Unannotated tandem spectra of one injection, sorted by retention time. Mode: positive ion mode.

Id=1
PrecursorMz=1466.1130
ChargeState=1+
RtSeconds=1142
      m/z         I
-------------------
 731.5999         2
 732.6526        60
 733.6533       100
 734.6484        52
 746.5973         9
 747.6516        13
 748.6682         7
 818.7019         2
 915.6998         3
 916.7118         7
 917.6328         3
1406.1599         1
1407.2373         5

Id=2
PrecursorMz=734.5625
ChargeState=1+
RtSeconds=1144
      m/z         I
-------------------
 184.0949       100
 185.0877        34
 186.1010        11
 497.5098         1

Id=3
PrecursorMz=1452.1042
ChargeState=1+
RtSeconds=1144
      m/z         I
-------------------
 720.6074        93
 732.6040       100
 733.3152         3
 734.6553        14
 746.6551        15
 805.8021         1
 817.7225         1
 844.8212         1
 903.6626         6
 915.5717         6
1393.1769         6

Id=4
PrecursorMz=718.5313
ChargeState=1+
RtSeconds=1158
      m/z         I
-------------------
 184.0402         2
 575.5388        11
 576.6665        18
 577.5339       100

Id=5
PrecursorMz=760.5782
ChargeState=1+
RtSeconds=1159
      m/z         I
-------------------
 125.0004         2
 167.9807         1
 184.0744       100
 185.0780        21
 186.0788         8

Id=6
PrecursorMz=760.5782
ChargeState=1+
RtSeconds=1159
      m/z         I
-------------------
 184.0305       100
 185.0221        24
 186.1015        10
 478.3469         4
 506.3602         3
 701.6105         2
 717.4954         1

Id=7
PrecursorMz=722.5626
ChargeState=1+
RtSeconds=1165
      m/z         I
-------------------
 125.0005         1
 184.0452         1
 184.0744       100
 185.0780        25
 186.0787        11
 722.5601         5

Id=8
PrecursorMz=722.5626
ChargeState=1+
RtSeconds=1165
      m/z         I
-------------------
 184.0040       100
 185.0094        26
 186.0295        11
 364.2198         1
 598.4924        10
 705.4703         1

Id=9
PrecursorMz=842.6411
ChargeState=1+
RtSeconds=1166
      m/z         I
-------------------
 478.7316         3
 560.2917         5
 586.5619         3
 643.6797         6
 655.6823         3
 656.6509         4
 657.6901        60
 659.5220        11
 701.6258        52
 741.5741         5
 760.5405        11
 782.5475        10
 783.5306        81
 784.6077       100

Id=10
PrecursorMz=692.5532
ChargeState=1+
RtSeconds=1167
      m/z         I
-------------------
 184.0192       100
 185.0408        25
 186.0292        13
 450.4377         1
 451.2737         4
 452.2668         4
 482.4272         2

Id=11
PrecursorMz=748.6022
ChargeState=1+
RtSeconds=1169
      m/z         I
-------------------
 104.1073         1
 125.0004         2
 146.9825         2
 184.0743       100
 185.0779        25
 186.0788        10

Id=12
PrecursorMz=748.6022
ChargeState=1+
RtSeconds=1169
      m/z         I
-------------------
 184.0464       100
 185.0424        24
 186.0092        10
 359.3304         4
 364.2412        30
 385.2898        16
 388.2736         2
 390.2876        18
 607.5491         2
 624.5110        13
 650.6318         2
 689.6174         2
 690.5566         2
 730.4908         7

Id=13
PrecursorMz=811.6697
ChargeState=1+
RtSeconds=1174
      m/z         I
-------------------
 183.9944        39
 185.0266         9
 186.0358         8
 441.3335         4
 506.3190         4
 507.3169         3
 528.3528         8
 626.7946         4
 627.5432         3
 714.7626        12
 752.2868         4
 753.6309       100
 768.5090         6
 769.4728         4

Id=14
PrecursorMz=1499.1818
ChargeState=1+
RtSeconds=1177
      m/z         I
-------------------
 746.5756       100
 747.6737         4
 752.7686         9
 753.6373       100
 754.5132         1
 760.5712        12
 767.1450         4
 767.7777        14
 870.5428         1
 929.6062         6
 936.6647         5
1440.1573         5

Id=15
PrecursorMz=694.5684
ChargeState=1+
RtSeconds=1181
      m/z         I
-------------------
 125.0000         1
 184.0742       100
 184.0982         2
 185.0777        27
 186.0785        12
 694.5695         1

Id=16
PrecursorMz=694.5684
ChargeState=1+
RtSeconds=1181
      m/z         I
-------------------
 166.1344         1
 184.0492       100
 185.0597        34
 186.0387        15
 651.5286         2

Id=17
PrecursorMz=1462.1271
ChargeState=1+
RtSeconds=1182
      m/z         I
-------------------
 714.6097         2
 716.5073        91
 730.5743        11
 746.4988       100
 760.5487        14
 768.6178         3
 769.5959         3
 770.6066         1
 801.6802         1
 899.6283         4
 929.6602         7
1403.0477         4

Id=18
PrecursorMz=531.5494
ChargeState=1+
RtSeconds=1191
      m/z         I
-------------------
 115.8840         2
 226.8600         3
 230.0365         2
 254.2460         2
 259.3147        14
 271.3137       100
 289.3247        28
 325.3659         3
 340.8287         3
 402.3595         2
 456.8201         3
 458.7591         2
 471.4318         2
 513.5334         3

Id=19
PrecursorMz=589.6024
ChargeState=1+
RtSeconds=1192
      m/z         I
-------------------
 149.0660        10
 233.2498         9
 265.0790        11
 265.8250         7
 323.3396        23
 407.3773         9
 415.4014         9
 443.3783        15
 453.4640         7
 513.4347        74
 514.1798        16
 531.4623       100
 572.2363        15
 584.1296         7

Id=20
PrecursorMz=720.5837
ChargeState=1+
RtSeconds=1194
      m/z         I
-------------------
 104.1075         1
 125.0004         1
 184.0743       100
 184.0986         2
 185.0779        26
 186.0787        11

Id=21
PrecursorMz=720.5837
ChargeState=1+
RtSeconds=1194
      m/z         I
-------------------
 184.0464       100
 185.0419        30
 186.0490        13
 579.5807         1
 677.5093         7

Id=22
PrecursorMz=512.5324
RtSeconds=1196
      m/z         I
-------------------
 147.1541         5
 154.1065         5
 157.8416         5
 166.1388         5
 219.9671         5
 257.0981         5
 258.3069        10
 270.3076       100
 271.3139        35
 288.3177        35
 289.3246        70
 439.3969         5
 495.5295         8
 512.5350        40

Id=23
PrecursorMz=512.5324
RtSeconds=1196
      m/z         I
-------------------
 242.2648         5
 270.3327       100
 288.3324         9
 289.3512         2
 481.7017         1
 493.6663         5
 494.5939        58

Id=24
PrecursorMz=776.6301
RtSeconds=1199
      m/z         I
-------------------
 184.1501         2
 292.3500         3
 293.3240         2
 385.3226        20
 386.3219        38
 387.3412        26
 390.3067        76
 391.3179       100
 392.3324        48
 591.5785         3
 635.5757        10
 717.5908         3
 733.6251         2
 758.5859        25

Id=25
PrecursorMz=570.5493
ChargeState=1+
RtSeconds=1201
      m/z         I
-------------------
 121.1141         5
 123.0697         6
 135.0797         9
 137.0847         5
 149.0880         7
 151.0996         4
 158.1824         4
 163.1581         3
 207.1938         5
 225.2097        47
 254.3116        20
 271.3169         5
 272.3260       100
 328.3832        15

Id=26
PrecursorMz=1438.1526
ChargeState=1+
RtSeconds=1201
      m/z         I
-------------------
 718.6401        78
 719.6838       100
 720.6815        59
 721.6853         1
 732.6801         9
 733.6617        18
 734.7048        11
 804.7819         2
 901.6266         4
 902.7589         8
 903.8240         6
1379.0315         8

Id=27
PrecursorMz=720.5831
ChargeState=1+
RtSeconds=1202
      m/z         I
-------------------
 104.1075         1
 125.0006         1
 184.0744       100
 184.0979         1
 185.0780        27
 186.0788        11

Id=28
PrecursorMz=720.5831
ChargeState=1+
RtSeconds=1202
      m/z         I
-------------------
 184.0220       100
 185.0474        32
 186.0562        12
 483.4583         2
 484.5244         1

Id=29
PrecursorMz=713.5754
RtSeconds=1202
      m/z         I
-------------------
 100.0194         3
 220.9082         3
 276.2847         3
 285.8443         3
 292.0827         3
 323.1657         3
 396.7133         3
 478.8354         3
 528.2470         4
 570.5452        13
 571.5541        14
 572.5562       100
 576.3299         3
 654.4631         5

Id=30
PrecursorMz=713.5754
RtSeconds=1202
      m/z         I
-------------------
 570.5561        11
 571.6069        12
 572.5782       100

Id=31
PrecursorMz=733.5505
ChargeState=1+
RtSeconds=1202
      m/z         I
-------------------
 120.9667        53
 145.9986         6
 164.0092       100
 184.0743        34
 185.0779         4
 225.2223         3
 272.2980         4
 401.2081         4
 448.2834         7
 570.5504        81
 592.5323        77
 610.5426         3
 690.5096        19
 733.5524         5

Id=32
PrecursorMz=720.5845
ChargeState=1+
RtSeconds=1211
      m/z         I
-------------------
 184.0742       100
 185.0777        25
 186.0785        11

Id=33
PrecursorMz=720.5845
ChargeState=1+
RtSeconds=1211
      m/z         I
-------------------
 184.0621       100
 185.0512        29
 186.1267        12
 677.6013         1
 720.5768         7

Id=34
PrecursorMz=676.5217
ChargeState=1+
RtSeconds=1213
      m/z         I
-------------------
  95.0866         3
  97.1020         3
 121.1023         3
 238.2267         4
 266.2854         7
 267.2881         6
 268.2927         5
 311.2593        68
 312.2629       100
 313.2657        64
 364.2631         8
 365.2655        12
 366.2696         8
 535.5130         6

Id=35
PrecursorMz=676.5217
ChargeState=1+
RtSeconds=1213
      m/z         I
-------------------
 266.3089         1
 311.2834        18
 312.2529        25
 313.2675        17
 364.2987        66
 365.2722       100
 366.2726        64
 535.4949        10
 657.7830         5
 658.5780        23

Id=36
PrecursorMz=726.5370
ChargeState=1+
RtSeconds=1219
      m/z         I
-------------------
 266.3297         3
 267.2733         2
 361.3080        22
 362.2859        37
 363.3321        25
 364.3031        66
 365.2948       100
 366.2949        56
 585.6105         5
 628.6307         2
 667.5375         2
 682.4741         1
 683.5803         7
 708.6408        46

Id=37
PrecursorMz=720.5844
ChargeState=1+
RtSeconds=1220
      m/z         I
-------------------
 125.0008         2
 184.0447         1
 184.0504         1
 184.0745       100
 185.0781        26
 186.0790        12

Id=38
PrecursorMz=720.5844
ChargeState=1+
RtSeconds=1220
      m/z         I
-------------------
 184.0207       100
 185.0391        31
 186.0522        14

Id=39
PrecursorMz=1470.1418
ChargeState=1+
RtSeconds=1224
      m/z         I
-------------------
 734.5629        74
 735.6082       100
 736.5831        53
 737.1889         2
 748.5651         9
 749.6014        14
 750.6423         8
 820.6887         1
 821.7671         2
 917.5139         2
 918.6698         7
 919.7045         3
1410.4379         2
1411.1512         6

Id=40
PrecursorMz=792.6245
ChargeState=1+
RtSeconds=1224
      m/z         I
-------------------
 181.0970         1
 184.0214        13
 605.5613         2
 606.6701         5
 607.6282        27
 651.6119        94
 732.5786         5
 733.6224        28
 734.7747       100
 735.4244         2
 749.7113         2
 755.8867         1
 774.7313        17
 775.7350         1

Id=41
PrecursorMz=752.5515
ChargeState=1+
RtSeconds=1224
      m/z         I
-------------------
 362.3122        10
 363.4157         9
 364.2803        73
 365.2797       100
 366.2721        40
 387.3235        27
 388.2763        48
 389.3103        37
 390.2835        28
 391.2861        48
 392.3307        20
 611.6100         8
 709.4313        15
 734.4836        58

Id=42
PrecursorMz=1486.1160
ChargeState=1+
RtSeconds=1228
      m/z         I
-------------------
 599.5669        17
 667.5778        16
 708.5971        11
 723.6885        16
 726.7086        99
 742.5941        37
 743.9163        21
 752.4967        32
 758.6523        35
 768.6008        21
 782.6085       100
 830.0598        20
 926.0197        28
1119.2115        47

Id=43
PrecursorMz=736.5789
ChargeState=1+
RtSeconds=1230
      m/z         I
-------------------
 125.0005         1
 184.0743       100
 184.0981         1
 184.1033         1
 185.0779        26
 186.0787        10

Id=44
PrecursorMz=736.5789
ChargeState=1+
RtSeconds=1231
      m/z         I
-------------------
 184.0327       100
 185.0181        26
 186.0204        11
 498.2902         1

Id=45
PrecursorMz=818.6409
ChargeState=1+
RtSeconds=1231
      m/z         I
-------------------
 184.0411        65
 504.4570         1
 552.3904         2
 578.3909         7
 619.6204         2
 633.7712         5
 677.5536        20
 758.6700         2
 760.5476       100
 761.3775         1
 775.2885         1

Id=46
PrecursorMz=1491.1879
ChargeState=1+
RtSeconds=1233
      m/z         I
-------------------
 713.5985         3
 730.6441         5
 731.6152        52
 745.7485         2
 760.5566        79
 761.5125         4
 774.6156         8
 863.7609         1
 884.6885         1
 914.7561         1
 942.0869         2
 943.5865       100
 944.3372         2

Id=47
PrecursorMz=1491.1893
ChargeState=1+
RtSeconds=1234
      m/z         I
-------------------
 731.6597        33
 732.6223        56
 733.6921        38
 746.7549         5
 760.6559        49
 761.6781        81
 762.6709        57
 774.6763         6
 775.6138         8
 776.8535         4
 943.6589        47
 944.7316       100
 945.7240        64
1433.9987         4

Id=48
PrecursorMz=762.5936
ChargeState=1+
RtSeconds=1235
      m/z         I
-------------------
 104.1077         1
 125.0003         2
 184.0501         2
 184.0743       100
 185.0779        47
 186.0537         1
 186.0787        49
 187.0822        11
 188.0840         2

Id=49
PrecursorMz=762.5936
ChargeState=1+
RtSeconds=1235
      m/z         I
-------------------
 184.0359       100
 185.0265        42
 186.0653        46
 187.0462        12
 187.9681         3
 499.3521         2
 500.3651         2
 705.5276         3

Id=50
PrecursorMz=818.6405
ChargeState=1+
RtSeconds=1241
      m/z         I
-------------------
 184.1461         7
 633.5994        16
 634.6962         2
 677.4929        27
 758.8145         1
 759.7875        11
 760.6772       100

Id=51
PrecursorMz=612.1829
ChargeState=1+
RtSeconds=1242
      m/z         I
-------------------
  91.0578        23
 149.0457        29
 167.0562        18
 221.0854        29
 239.0963        33
 285.0111        39
 286.0116        21
 287.0087        34
 299.0631        27
 301.0607        22
 355.0718        62
 356.0724        44
 357.0697       100
 420.9949        18

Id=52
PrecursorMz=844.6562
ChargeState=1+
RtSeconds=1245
      m/z         I
-------------------
 184.1254         4
 562.4067         1
 578.6588         2
 659.7054        81
 660.6747         1
 703.7450         3
 746.7359         2
 786.0015        13
 786.6955       100

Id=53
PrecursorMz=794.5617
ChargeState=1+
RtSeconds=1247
      m/z         I
-------------------
 184.0636        19
 651.6332         9
 652.6437        26
 653.6287       100

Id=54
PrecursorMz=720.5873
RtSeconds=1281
      m/z         I
-------------------
 184.0796       100
 185.0728        22
 186.0887        10
 478.4137         1
 479.5020         3
 480.4027         4
 481.5233         2
 579.6595         1

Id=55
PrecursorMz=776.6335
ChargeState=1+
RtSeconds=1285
      m/z         I
-------------------
 184.0289       100
 185.0406        23
 186.1159         9
 385.2880         5
 390.3599         1
 392.2741        13
 413.4931         1
 652.5786         5
 653.5585         1
 732.6003         4
 733.5195         7
 758.6802         3

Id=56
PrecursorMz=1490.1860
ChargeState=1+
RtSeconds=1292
      m/z         I
-------------------
 720.0452         2
 720.6748         8
 744.5627        68
 745.6058       100
 746.5914        62
 758.5549         8
 759.6134        14
 760.5952         6
 770.5515         7
 830.6913         2
 927.5582         5
 928.5988         8
 929.6921         5
1431.0181         6

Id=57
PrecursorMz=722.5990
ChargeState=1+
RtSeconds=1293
      m/z         I
-------------------
 125.0004         1
 184.0536         3
 184.0742       100
 185.0778        26
 186.0786        11

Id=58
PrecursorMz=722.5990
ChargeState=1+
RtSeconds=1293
      m/z         I
-------------------
 184.1267       100
 185.1401        28
 186.1138        11

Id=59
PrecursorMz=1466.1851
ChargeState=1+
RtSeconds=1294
      m/z         I
-------------------
 720.6661       100
 721.6854        86
 722.6851        45
 734.6923        15
 735.7242        10
 744.6617        36
 745.6959        68
 746.6970        71
 759.7086        10
 760.7765        12
 903.7701         6
 928.7511         9
 929.8324         7
1407.2958         8

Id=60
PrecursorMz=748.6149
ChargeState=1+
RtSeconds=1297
      m/z         I
-------------------
 184.0395       100
 185.0685        21
 186.0378         9
 386.2990         3
 483.2671         1
 607.5623         4
 625.6242         2
 705.5169        41

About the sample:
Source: Homo sapiens
MS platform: LTQ Orbitrap Velos
Material: cells
Strain: HEK293T
Time: 48 h
Treatment: viral protein orf9b plasmid
Title: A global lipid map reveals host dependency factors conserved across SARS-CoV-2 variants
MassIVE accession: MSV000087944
